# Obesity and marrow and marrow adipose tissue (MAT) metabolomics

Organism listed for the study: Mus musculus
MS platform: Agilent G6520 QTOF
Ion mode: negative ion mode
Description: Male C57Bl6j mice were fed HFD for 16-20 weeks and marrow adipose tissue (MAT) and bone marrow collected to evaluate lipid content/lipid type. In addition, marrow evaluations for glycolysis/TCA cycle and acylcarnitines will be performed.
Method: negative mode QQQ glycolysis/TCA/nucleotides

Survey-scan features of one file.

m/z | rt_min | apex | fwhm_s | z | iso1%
663.358 | 27.44 | 4.8e2 | 11 | - | -
544.302 | 27.44 | 4.3e2 | 5 | - | -
332.917 | 27.44 | 4.3e2 | 6 | - | -
545.297 | 27.44 | 3.8e2 | 6 | - | -
639.321 | 27.44 | 3.7e2 | 14 | - | -
638.321 | 27.44 | 3.5e2 | 9 | - | -
259.920 | 27.44 | 3.5e2 | 10 | - | -
621.324 | 27.44 | 3.3e2 | 10 | - | -
339.202 | 27.46 | 7.5e2 | 11 | - | -
270.900 | 27.46 | 7.4e2 | 27 | - | -
637.340 | 27.46 | 7.2e2 | 44 | - | -
279.234 | 27.46 | 7.1e2 | 31 | - | -
663.343 | 27.46 | 6.3e2 | 16 | - | -
313.908 | 27.46 | 4.9e2 | 11 | - | -
394.979 | 27.46 | 4.2e2 | 17 | - | -
480.973 | 27.46 | 3.7e2 | 9 | - | -
505.286 | 27.48 | 7.4e2 | 11 | - | -
116.072 | 27.48 | 6.9e2 | 12 | - | -
416.274 | 27.48 | 6.6e2 | 15 | - | -
371.868 | 27.48 | 3.9e2 | 8 | - | -
329.092 | 27.48 | 3.9e2 | 21 | - | -
579.333 | 27.48 | 3.8e2 | 17 | - | -
367.065 | 27.48 | 3.7e2 | 7 | - | -
442.869 | 27.49 | 6.9e2 | 64 | - | -
434.298 | 27.49 | 6.7e2 | 5 | - | -
499.277 | 27.49 | 6.1e2 | 9 | - | -
445.254 | 27.49 | 5.4e2 | 9 | - | -
235.922 | 27.51 | 6.2e2 | 23 | - | -
681.350 | 27.51 | 4.8e2 | 32 | - | -
661.368 | 27.51 | 4.2e2 | 6 | - | -
636.361 | 27.51 | 4.0e2 | 8 | - | -
699.360 | 27.51 | 3.8e2 | 9 | - | -
617.351 | 27.51 | 3.1e2 | 18 | - | -
346.882 | 27.53 | 8.2e2 | 13 | - | -
504.305 | 27.53 | 7.8e2 | 5 | - | -
418.229 | 27.53 | 6.3e2 | 26 | - | -
435.289 | 27.53 | 4.9e2 | 22 | - | -
458.228 | 27.53 | 3.9e2 | 11 | - | -
168.990 | 27.54 | 8.4e2 | 68 | - | -
194.911 | 27.54 | 4.3e2 | 11 | - | -
